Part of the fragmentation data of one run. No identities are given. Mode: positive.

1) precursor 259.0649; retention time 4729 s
(156.866,18)
(171.159,12)
(173.098,21)
(189.097,18)
(199.175,66)
(203.244,24)
(217.131,45)
(227.183,22)
(241.143,100)
(242.150,59)

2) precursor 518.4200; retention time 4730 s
(419.257,59)
(458.473,15)
(459.298,13)
(460.310,26)
(473.163,25)
(482.393,14)
(483.352,17)
(499.607,25)
(500.370,100)
(501.319,65)

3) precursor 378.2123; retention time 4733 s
(99.099,12)
(100.110,18)
(123.061,16)
(318.146,18)
(321.309,14)
(336.212,11)
(343.229,14)
(359.271,15)
(360.296,100)
(361.169,51)

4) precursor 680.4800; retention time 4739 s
(606.586,6)
(608.522,6)
(620.728,12)
(622.466,10)
(623.602,8)
(624.429,40)
(635.671,8)
(645.527,12)
(662.513,100)
(663.528,26)

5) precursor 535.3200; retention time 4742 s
(100.112,11)
(302.908,8)
(320.919,16)
(322.914,9)
(358.843,8)
(417.857,52)
(433.852,8)
(451.859,11)
(475.872,15)
(476.870,100)

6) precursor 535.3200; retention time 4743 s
(417.885,10)
(475.269,26)
(475.993,12)
(477.121,32)
(499.434,8)
(503.219,7)
(516.798,16)
(517.506,100)
(518.509,14)
(527.014,7)

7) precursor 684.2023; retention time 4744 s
(149.045,34)
(221.084,37)
(225.043,31)
(239.095,17)
(285.010,23)
(299.062,14)
(341.018,70)
(355.070,66)
(359.028,100)
(429.088,34)

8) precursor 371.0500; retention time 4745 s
(106.086,3)
(116.968,15)
(159.015,3)
(192.897,3)
(195.036,100)
(268.950,8)
(310.997,10)
(329.007,12)
(353.043,4)
(371.054,5)

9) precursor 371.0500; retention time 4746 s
(128.999,24)
(146.966,25)
(194.968,18)
(241.081,28)
(259.128,93)
(294.945,12)
(311.194,13)
(328.981,100)
(353.214,40)
(355.058,64)

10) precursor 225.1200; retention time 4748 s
(113.125,6)
(123.101,8)
(137.116,6)
(141.032,13)
(151.197,6)
(179.138,17)
(182.982,72)
(197.112,7)
(207.127,100)
(208.132,8)

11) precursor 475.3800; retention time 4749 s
(141.117,15)
(155.133,10)
(289.080,14)
(303.153,16)
(307.192,16)
(317.094,15)
(417.288,19)
(419.340,100)
(457.377,60)
(458.399,20)

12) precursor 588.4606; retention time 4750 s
(141.995,24)
(447.443,13)
(470.456,9)
(527.868,13)
(528.554,9)
(529.622,12)
(530.464,16)
(553.498,17)
(570.569,100)
(571.448,49)

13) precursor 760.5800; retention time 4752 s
(184.004,100)
(281.109,22)
(282.031,10)
(283.012,18)
(430.150,10)
(431.052,19)
(503.082,19)
(504.165,10)
(505.142,27)
(742.759,33)

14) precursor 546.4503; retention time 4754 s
(447.322,100)
(486.464,2)
(488.254,3)
(511.323,3)
(528.253,11)
(529.434,20)

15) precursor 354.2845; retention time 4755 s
(103.082,100)
(175.063,65)
(336.362,7)
(337.234,29)

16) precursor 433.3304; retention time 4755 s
(98.984,100)
(100.112,2)
(109.101,2)
(149.023,44)
(208.953,10)
(210.950,16)
(320.920,2)

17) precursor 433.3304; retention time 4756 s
(85.111,33)
(127.046,65)
(141.058,69)
(275.170,96)
(289.073,100)
(293.124,25)
(307.200,24)
(320.915,51)
(322.938,46)
(415.353,18)

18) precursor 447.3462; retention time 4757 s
(85.103,19)
(99.109,15)
(141.091,74)
(148.952,5)
(287.996,4)
(289.078,100)
(307.131,32)

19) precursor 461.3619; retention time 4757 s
(100.112,11)
(101.116,4)
(107.928,2)
(149.023,100)
(255.120,6)
(269.138,3)
(331.112,3)
(387.172,9)
(389.250,6)
(461.362,4)

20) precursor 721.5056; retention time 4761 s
(184.014,26)
(359.382,18)
(367.125,12)
(531.389,13)
(591.393,18)
(661.435,65)
(663.517,24)
(702.943,33)
(703.579,100)
(704.655,27)

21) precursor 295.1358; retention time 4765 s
(123.058,9)
(137.124,5)
(149.049,7)
(235.104,12)
(237.060,100)
(249.229,6)
(253.185,6)
(259.274,8)
(277.150,79)
(278.151,5)

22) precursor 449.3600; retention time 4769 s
(99.093,20)
(141.076,86)
(142.135,70)
(289.140,45)
(290.146,99)
(291.224,100)
(308.250,30)
(309.198,41)
(389.349,20)
(431.342,77)

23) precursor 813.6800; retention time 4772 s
(183.984,100)
(628.602,8)
(673.536,2)
(753.727,4)
(754.578,3)
(755.748,3)
(777.732,3)
(795.630,36)
(796.488,3)

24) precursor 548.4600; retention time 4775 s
(95.085,4)
(97.064,5)
(100.112,100)
(101.115,14)
(109.102,4)
(123.080,5)
(123.117,4)
(305.139,6)
(306.141,5)
(530.490,4)

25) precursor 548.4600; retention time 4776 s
(448.367,12)
(449.300,30)
(474.447,11)
(475.326,13)
(487.509,9)
(488.385,15)
(490.308,20)
(529.709,17)
(530.458,100)
(531.489,46)

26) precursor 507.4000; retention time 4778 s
(419.236,7)
(447.351,15)
(448.384,13)
(449.325,13)
(450.065,11)
(461.473,17)
(462.356,74)
(471.422,8)
(489.415,100)
(490.337,16)

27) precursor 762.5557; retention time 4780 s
(100.112,100)
(125.000,2)
(184.073,90)
(185.077,3)
(495.266,8)
(551.328,16)
(607.390,11)
(663.453,3)

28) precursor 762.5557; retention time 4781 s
(184.010,19)
(607.425,8)
(663.472,100)
(664.515,3)
(702.563,2)
(744.576,10)
(745.757,3)

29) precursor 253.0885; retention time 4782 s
(123.114,5)
(168.935,8)
(179.160,5)
(193.089,14)
(195.004,19)
(207.157,7)
(210.983,100)
(217.100,12)
(235.131,59)
(236.172,4)

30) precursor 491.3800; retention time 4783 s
(361.275,8)
(392.377,10)
(403.318,12)
(431.185,20)
(433.386,14)
(446.407,8)
(455.310,11)
(473.337,100)
(474.484,12)
(482.973,8)

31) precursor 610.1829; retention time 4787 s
(149.045,18)
(221.084,28)
(239.095,12)
(281.051,15)
(283.263,8)
(285.010,30)
(299.062,19)
(355.070,100)
(400.985,11)
(415.037,9)

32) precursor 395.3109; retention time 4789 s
(123.137,10)
(151.094,15)
(165.208,9)
(179.190,10)
(233.197,10)
(335.239,28)
(349.324,10)
(359.275,30)
(377.249,100)
(378.183,15)

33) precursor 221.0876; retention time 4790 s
(90.952,1)
(102.952,2)
(104.968,7)
(116.968,5)
(118.984,57)
(132.999,4)
(136.994,2)
(161.031,43)
(179.041,14)
(221.088,100)

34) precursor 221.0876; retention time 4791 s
(149.126,6)
(151.100,9)
(161.052,25)
(163.128,10)
(165.018,10)
(175.064,10)
(179.029,12)
(193.009,10)
(203.071,100)
(203.954,6)

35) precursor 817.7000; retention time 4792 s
(184.008,100)
(184.991,23)
(186.067,7)
(632.675,3)
(676.580,3)
(757.697,10)
(759.781,3)
(782.697,3)
(799.706,47)
(800.798,11)

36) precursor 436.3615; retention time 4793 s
(100.098,81)
(322.908,9)
(324.942,12)
(376.271,11)
(377.261,6)
(378.340,6)
(391.275,100)
(417.416,5)
(418.342,35)
(419.338,20)

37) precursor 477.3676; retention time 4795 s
(255.155,7)
(271.187,8)
(389.390,7)
(403.343,15)
(417.314,20)
(419.494,12)
(421.353,7)
(441.426,13)
(459.381,100)
(460.312,33)

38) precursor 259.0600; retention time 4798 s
(156.831,10)
(175.214,35)
(177.133,11)
(185.096,22)
(199.074,38)
(201.105,14)
(215.138,21)
(217.115,59)
(241.084,100)
(242.143,52)

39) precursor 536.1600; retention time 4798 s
(149.045,47)
(221.084,13)
(281.051,79)
(299.062,100)
(341.018,10)
(344.976,14)
(359.028,16)
(415.036,58)
(417.857,22)
(476.870,40)

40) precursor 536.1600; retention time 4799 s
(280.994,26)
(475.681,2)
(503.073,37)
(517.533,5)
(519.072,100)

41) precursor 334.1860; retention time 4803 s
(97.136,47)
(101.126,46)
(109.071,34)
(113.087,37)
(115.089,42)
(169.165,30)
(171.078,40)
(274.054,29)
(316.349,63)
(317.130,100)

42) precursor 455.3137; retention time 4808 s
(209.010,13)
(267.154,12)
(325.175,14)
(356.306,13)
(381.218,15)
(395.214,47)
(397.226,21)
(419.422,15)
(437.210,100)
(438.296,45)

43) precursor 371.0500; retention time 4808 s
(106.086,2)
(116.968,14)
(118.984,2)
(159.015,3)
(195.036,100)
(268.950,9)
(310.997,10)
(329.007,11)
(353.044,4)
(371.055,6)

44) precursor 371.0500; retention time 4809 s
(128.987,26)
(146.977,24)
(194.985,21)
(241.079,30)
(259.093,97)
(268.208,17)
(311.030,15)
(329.023,100)
(353.159,44)
(355.081,52)

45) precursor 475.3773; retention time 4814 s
(141.105,13)
(155.127,11)
(289.011,22)
(303.039,20)
(317.221,13)
(363.137,10)
(417.159,12)
(419.211,100)
(457.426,60)
(458.341,14)

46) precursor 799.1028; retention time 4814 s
(100.112,10)
(146.981,11)
(169.834,6)
(184.073,100)
(185.075,8)
(255.120,5)
(314.922,8)
(429.063,25)
(593.586,10)
(739.565,11)

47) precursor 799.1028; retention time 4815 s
(184.084,34)
(657.687,16)
(711.770,14)
(738.791,23)
(739.608,92)
(740.742,54)
(755.579,20)
(780.700,96)
(781.732,100)
(782.980,16)

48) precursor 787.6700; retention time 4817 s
(184.032,100)
(185.067,4)
(657.894,4)
(713.662,6)
(727.853,8)
(729.686,5)
(745.830,4)
(769.146,11)
(769.784,60)
(770.653,9)

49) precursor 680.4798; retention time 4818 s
(604.539,6)
(606.337,9)
(617.456,7)
(621.416,6)
(623.509,8)
(624.388,28)
(644.562,7)
(645.558,11)
(662.472,100)
(663.390,27)

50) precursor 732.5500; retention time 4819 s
(184.023,100)
(591.704,5)
(602.468,2)
(633.377,2)
(672.677,5)
(674.779,4)
(688.529,3)
(696.731,8)
(714.610,29)
(715.543,20)

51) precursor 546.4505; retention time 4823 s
(447.337,100)
(486.379,2)
(488.538,3)
(490.483,2)
(511.365,3)
(528.451,13)
(529.350,25)

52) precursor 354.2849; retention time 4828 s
(103.072,100)
(175.054,67)
(336.353,7)
(337.210,31)

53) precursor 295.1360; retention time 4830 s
(123.105,7)
(137.089,8)
(235.101,18)
(237.107,99)
(239.072,8)
(249.166,8)
(253.107,9)
(259.180,17)
(277.088,100)
(278.248,9)

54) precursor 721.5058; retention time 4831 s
(100.112,8)
(148.097,4)
(176.133,4)
(183.118,4)
(184.073,100)
(185.077,14)
(282.304,4)
(497.185,4)
(617.089,4)
(677.640,4)

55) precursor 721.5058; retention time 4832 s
(183.983,37)
(517.488,13)
(535.439,13)
(591.402,12)
(603.503,15)
(661.604,63)
(663.569,28)
(664.663,16)
(703.491,100)
(704.704,28)

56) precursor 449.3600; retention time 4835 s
(85.065,32)
(141.097,79)
(142.094,65)
(143.109,23)
(289.237,31)
(290.140,95)
(291.141,100)
(308.260,24)
(309.136,30)
(431.309,77)

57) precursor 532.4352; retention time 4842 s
(403.376,5)
(433.287,47)
(458.348,6)
(472.488,15)
(474.251,14)
(487.171,5)
(490.310,6)
(497.332,9)
(514.386,63)
(515.331,100)

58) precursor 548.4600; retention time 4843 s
(95.085,3)
(100.112,100)
(101.115,11)
(123.080,4)
(153.093,4)
(166.911,3)
(305.139,4)
(306.144,4)
(322.002,3)
(530.504,5)

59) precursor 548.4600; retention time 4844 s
(305.220,16)
(418.147,15)
(448.480,27)
(449.430,40)
(475.394,18)
(488.340,30)
(489.344,19)
(490.380,15)
(530.471,100)
(531.376,47)

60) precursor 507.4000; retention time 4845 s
(447.257,20)
(448.411,12)
(449.309,12)
(450.034,15)
(461.473,13)
(462.386,63)
(471.489,9)
(488.453,6)
(489.458,100)
(490.458,19)

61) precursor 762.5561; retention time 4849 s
(100.112,100)
(125.000,2)
(184.073,80)
(185.077,3)
(495.266,8)
(551.327,16)
(607.390,11)
(663.453,3)

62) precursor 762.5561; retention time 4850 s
(184.020,19)
(607.490,10)
(663.472,100)
(702.580,3)
(726.872,2)
(743.833,3)
(744.771,14)
(745.701,4)

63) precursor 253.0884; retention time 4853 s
(123.121,5)
(169.005,7)
(179.176,6)
(193.064,16)
(195.150,25)
(197.115,7)
(211.076,100)
(217.234,8)
(235.217,69)
(236.240,6)

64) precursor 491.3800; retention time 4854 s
(392.375,7)
(403.305,16)
(431.353,24)
(433.305,11)
(434.376,8)
(435.230,16)
(455.269,16)
(473.376,100)
(474.355,13)
(482.926,16)

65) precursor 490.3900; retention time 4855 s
(391.258,100)
(402.209,8)
(430.301,14)
(432.290,17)
(433.195,11)
(445.440,15)
(455.236,22)
(472.403,67)
(473.351,48)
(482.138,9)

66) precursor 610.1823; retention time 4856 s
(149.045,17)
(221.084,27)
(239.095,11)
(281.051,13)
(283.263,7)
(285.010,32)
(299.062,19)
(355.070,100)
(400.985,12)
(415.036,10)

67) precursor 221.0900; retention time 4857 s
(102.952,1)
(104.968,3)
(116.968,2)
(118.984,34)
(132.999,2)
(136.994,1)
(160.927,2)
(161.031,29)
(179.041,8)
(221.088,100)

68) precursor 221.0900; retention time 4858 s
(125.046,11)
(149.105,11)
(151.128,11)
(161.053,41)
(163.194,15)
(165.133,20)
(175.082,12)
(179.221,16)
(193.185,10)
(203.163,100)

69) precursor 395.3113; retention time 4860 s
(109.101,10)
(123.147,13)
(151.143,18)
(165.132,10)
(193.238,10)
(335.217,15)
(337.207,11)
(359.413,19)
(377.290,100)
(378.324,18)

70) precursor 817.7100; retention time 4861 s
(183.989,100)
(185.020,23)
(186.071,6)
(632.762,5)
(687.352,5)
(757.683,9)
(759.828,7)
(798.958,6)
(799.760,44)
(800.656,10)

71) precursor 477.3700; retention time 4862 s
(329.263,7)
(403.200,9)
(417.440,25)
(419.233,18)
(421.283,10)
(435.499,9)
(441.415,14)
(459.384,100)
(460.266,37)
(477.372,71)

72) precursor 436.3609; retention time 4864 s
(100.075,87)
(322.967,14)
(324.034,9)
(324.940,16)
(376.363,11)
(378.297,10)
(391.268,100)
(392.256,6)
(418.351,46)
(419.346,19)

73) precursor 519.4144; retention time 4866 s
(445.397,14)
(459.369,19)
(461.264,12)
(473.484,8)
(474.562,8)
(483.461,10)
(500.550,11)
(501.460,100)
(502.335,24)
(503.205,10)

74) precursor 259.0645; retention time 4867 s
(156.991,25)
(199.068,40)
(201.040,13)
(203.203,16)
(216.061,19)
(217.093,47)
(231.156,16)
(241.195,100)
(242.180,51)
(250.273,14)

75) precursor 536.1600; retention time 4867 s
(149.045,49)
(221.084,12)
(223.063,11)
(281.051,82)
(299.062,100)
(344.976,15)
(359.028,16)
(415.037,60)
(417.857,21)
(476.870,41)

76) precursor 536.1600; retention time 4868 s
(281.046,22)
(475.749,2)
(503.125,37)
(517.543,5)
(519.122,100)

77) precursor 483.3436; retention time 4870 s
(259.020,29)
(329.215,29)
(409.049,23)
(423.329,41)
(425.118,39)
(437.413,22)
(447.454,16)
(465.344,100)
(466.437,46)
(474.800,17)

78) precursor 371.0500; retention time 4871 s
(128.951,26)
(146.964,25)
(194.952,21)
(241.079,31)
(259.118,100)
(268.250,10)
(311.087,17)
(328.960,96)
(353.169,41)
(355.098,54)

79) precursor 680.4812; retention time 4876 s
(608.451,8)
(620.317,13)
(622.433,7)
(623.543,5)
(624.481,27)
(627.360,6)
(644.688,7)
(661.880,6)
(662.561,100)
(663.615,25)

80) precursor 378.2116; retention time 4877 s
(99.137,13)
(100.111,17)
(141.065,12)
(289.190,12)
(318.337,12)
(320.299,19)
(343.209,17)
(359.383,16)
(360.288,100)
(361.254,48)

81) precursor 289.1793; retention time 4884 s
(106.092,38)
(191.102,15)
(228.232,13)
(229.007,58)
(230.042,9)
(231.091,12)
(243.199,14)
(247.164,15)
(271.144,100)
(272.055,22)

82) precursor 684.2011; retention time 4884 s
(149.045,33)
(221.084,41)
(225.042,31)
(239.094,18)
(285.010,23)
(299.061,14)
(341.018,65)
(355.070,63)
(359.028,100)
(429.088,39)

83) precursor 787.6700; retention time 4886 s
(184.028,100)
(184.930,6)
(376.999,3)
(657.477,4)
(699.698,3)
(727.684,13)
(728.630,5)
(729.639,5)
(769.688,51)
(770.707,10)

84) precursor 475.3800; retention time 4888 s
(141.035,13)
(289.109,22)
(303.146,18)
(317.182,13)
(321.140,11)
(363.165,14)
(415.224,13)
(419.150,100)
(457.339,55)
(458.407,13)

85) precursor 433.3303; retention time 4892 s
(127.054,56)
(141.062,71)
(148.966,16)
(275.061,100)
(289.165,89)
(293.148,22)
(307.170,26)
(320.929,50)
(322.927,46)
(415.340,20)

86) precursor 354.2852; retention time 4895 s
(103.021,100)
(175.027,69)
(336.316,6)
(337.196,33)

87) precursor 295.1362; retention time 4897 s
(123.092,8)
(137.122,7)
(149.058,7)
(207.197,7)
(235.101,14)
(237.033,100)
(249.221,7)
(253.102,6)
(259.140,7)
(277.133,74)

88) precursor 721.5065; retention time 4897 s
(109.066,6)
(124.999,7)
(181.085,5)
(184.073,100)
(185.077,12)
(260.709,5)
(297.064,5)
(427.020,5)
(486.544,5)
(700.050,6)

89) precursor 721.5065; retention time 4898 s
(184.082,28)
(485.367,14)
(591.336,13)
(647.373,15)
(661.564,68)
(662.677,15)
(663.534,23)
(685.827,13)
(703.525,100)
(704.552,17)

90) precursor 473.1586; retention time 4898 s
(100.112,5)
(103.075,11)
(116.968,18)
(123.042,5)
(195.036,100)
(237.083,36)
(255.120,5)
(267.121,7)
(361.158,14)
(417.218,17)

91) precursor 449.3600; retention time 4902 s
(85.099,22)
(141.124,74)
(142.097,57)
(289.186,36)
(290.188,89)
(291.155,100)
(308.219,29)
(309.171,30)
(389.263,19)
(431.410,80)

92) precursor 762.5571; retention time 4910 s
(100.112,100)
(184.073,78)
(185.077,4)
(495.265,8)
(551.327,16)
(607.390,11)
(663.451,3)

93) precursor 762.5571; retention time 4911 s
(184.024,13)
(607.415,9)
(663.470,100)
(664.373,3)
(702.561,2)
(743.941,2)
(744.730,8)
(745.775,3)

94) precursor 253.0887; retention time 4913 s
(123.097,5)
(169.051,11)
(179.124,4)
(193.004,17)
(195.033,18)
(207.192,7)
(210.185,5)
(210.971,100)
(217.167,10)
(235.138,58)

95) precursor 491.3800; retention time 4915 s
(391.318,7)
(392.217,10)
(403.263,14)
(431.257,19)
(433.243,14)
(435.163,10)
(473.303,100)
(474.302,13)
(482.912,11)
(491.381,50)

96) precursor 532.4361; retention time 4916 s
(328.184,5)
(431.308,5)
(433.336,42)
(472.368,13)
(474.222,17)
(475.339,6)
(488.551,7)
(497.259,8)
(514.310,52)
(515.339,100)

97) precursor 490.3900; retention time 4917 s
(100.112,100)
(126.101,2)
(169.087,3)
(173.944,3)
(472.419,4)

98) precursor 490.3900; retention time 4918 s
(391.280,89)
(402.337,13)
(427.377,14)
(430.380,24)
(432.424,18)
(435.047,21)
(445.369,25)
(455.376,32)
(472.450,100)
(473.400,59)

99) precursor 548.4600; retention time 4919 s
(306.250,17)
(418.328,12)
(448.400,16)
(449.407,40)
(487.848,12)
(488.549,18)
(490.413,12)
(513.379,12)
(530.462,100)
(531.433,59)

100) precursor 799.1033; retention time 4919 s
(100.112,13)
(125.000,7)
(146.982,11)
(184.073,100)
(185.077,6)
(227.209,6)
(314.920,9)
(349.166,6)
(429.065,23)
(739.554,10)

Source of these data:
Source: Mus musculus
Acquired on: LTQ Orbitrap Velos
Method: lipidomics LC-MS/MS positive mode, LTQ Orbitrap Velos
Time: 2 days
Material: lung
Dataset: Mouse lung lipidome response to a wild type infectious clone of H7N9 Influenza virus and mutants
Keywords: omics, lipidomics, H7N9
MassIVE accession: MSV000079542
